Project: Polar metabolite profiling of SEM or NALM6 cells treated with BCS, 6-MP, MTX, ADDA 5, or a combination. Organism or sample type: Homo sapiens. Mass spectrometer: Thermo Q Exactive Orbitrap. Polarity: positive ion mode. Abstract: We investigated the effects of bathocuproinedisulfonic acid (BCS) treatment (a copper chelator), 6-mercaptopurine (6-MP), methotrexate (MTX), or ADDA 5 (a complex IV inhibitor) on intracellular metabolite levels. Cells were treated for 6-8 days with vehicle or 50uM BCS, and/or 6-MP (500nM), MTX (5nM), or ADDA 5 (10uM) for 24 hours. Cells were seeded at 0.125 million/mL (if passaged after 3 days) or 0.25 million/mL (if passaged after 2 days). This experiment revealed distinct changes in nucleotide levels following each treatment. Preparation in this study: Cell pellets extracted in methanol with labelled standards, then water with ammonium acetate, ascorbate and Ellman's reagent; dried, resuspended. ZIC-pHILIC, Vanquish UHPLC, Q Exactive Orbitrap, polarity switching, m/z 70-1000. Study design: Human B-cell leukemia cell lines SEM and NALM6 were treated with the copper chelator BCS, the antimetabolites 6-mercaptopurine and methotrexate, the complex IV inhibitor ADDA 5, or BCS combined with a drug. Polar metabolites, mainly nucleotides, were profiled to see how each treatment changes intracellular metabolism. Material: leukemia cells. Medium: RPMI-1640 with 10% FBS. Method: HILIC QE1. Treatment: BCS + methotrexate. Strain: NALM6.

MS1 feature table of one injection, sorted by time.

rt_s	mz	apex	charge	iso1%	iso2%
633	370.097	1.4e5	-	-	-
633	441.079	1.3e5	-	-	-
633	360.113	1.1e5	-	-	-
633	105.110	1.1e5	-	-	-
633	119.081	8.4e4	-	-	-
633	483.084	8.0e4	-	-	-
633	103.086	8.0e4	-	-	-
633	255.100	7.8e4	-	-	-
633	354.227	7.4e4	-	-	-
633	452.246	7.0e4	-	-	-
633	87.055	6.7e4	-	-	-
633	156.138	5.9e4	-	-	-
633	163.071	5.3e4	-	-	-
633	88.021	5.0e4	-	-	-
633	112.095	5.0e4	-	-	-
633	367.005	4.5e4	-	-	-
635	230.027	2.6e5	-	-	-
635	618.073	1.6e5	-	-	-
635	361.087	1.1e5	-	-	-
635	513.119	9.5e4	-	-	-
635	316.066	9.3e4	-	-	-
635	470.114	8.5e4	-	-	-
635	256.092	8.4e4	-	-	-
635	495.109	8.3e4	-	-	-
635	338.157	8.0e4	-	-	-
635	387.064	7.9e4	-	-	-
635	265.066	7.6e4	-	-	-
635	352.320	6.7e4	-	-	-
635	176.082	6.5e4	-	-	-
635	362.082	5.7e4	-	-	-
635	113.034	5.7e4	-	-	-
635	131.053	5.6e4	-	-	-
635	208.060	5.4e4	-	-	-
635	223.071	4.9e4	-	-	-
635	174.076	4.8e4	-	-	-
636	100.063	8.3e5	-	-	-
636	451.119	3.1e5	1	20	-
636	484.276	9.3e4	-	-	-
636	379.098	7.5e4	-	-	-
636	97.039	6.5e4	-	-	-
636	226.159	6.3e4	-	-	-
636	309.226	5.4e4	-	-	-
636	164.143	5.2e4	-	-	-
636	537.191	5.1e4	-	-	-
636	145.133	4.4e4	-	-	-
638	206.113	3.5e5	-	-	-
638	251.027	1.8e5	-	-	-
638	183.040	1.2e5	-	-	-
638	282.132	6.5e4	-	-	-
638	420.318	6.2e4	-	-	-
638	118.065	5.8e4	-	-	-
638	482.996	5.4e4	-	-	-
638	158.117	4.8e4	-	-	-
638	118.050	4.7e4	-	-	-
638	254.121	4.3e4	-	-	-
640	229.045	9.4e5	1	10	-
640	181.008	3.3e5	-	-	-
640	242.641	2.6e5	2	28	-
640	352.087	1.5e5	-	-	-
640	290.146	1.1e5	-	-	-
640	246.001	8.3e4	-	-	-
640	706.081	6.4e4	-	-	-
640	410.092	6.2e4	-	-	-
640	270.148	5.1e4	-	-	-
640	237.196	5.0e4	-	-	-
640	425.083	4.5e4	-	-	-
641	238.089	6.4e4	-	-	-
643	124.082	4.0e5	-	-	-
643	330.029	6.6e4	-	-	-
643	433.108	5.4e4	-	-	-
643	174.039	4.9e4	-	-	-
643	462.361	4.7e4	-	-	-
643	206.055	4.3e4	-	-	-
645	347.072	7.2e5	-	-	-
645	469.130	1.1e5	-	-	-
645	195.135	9.2e4	-	-	-
645	230.113	8.2e4	-	-	-
645	303.082	7.3e4	-	-	-
645	439.224	6.8e4	-	-	-
645	618.197	6.7e4	-	-	-
645	123.100	5.7e4	-	-	-
645	404.024	5.7e4	-	-	-
645	396.998	5.4e4	-	-	-
646	346.087	4.8e5	1	14	-
646	216.050	2.7e5	-	-	-
646	268.066	8.8e4	-	-	-
646	366.085	7.7e4	-	-	-
646	275.050	7.1e4	-	-	-
646	474.085	6.1e4	-	-	-
646	249.071	6.0e4	-	-	-
646	305.141	4.7e4	-	-	-
648	260.040	1.5e5	-	-	-
648	124.096	1.3e5	-	-	-
648	383.093	1.1e5	-	-	-
648	336.092	1.0e5	-	-	-
648	452.103	6.4e4	-	-	-
648	193.008	6.3e4	-	-	-
648	453.026	5.7e4	-	-	-
649	174.997	2.0e5	-	-	-
649	206.077	6.9e4	-	-	-
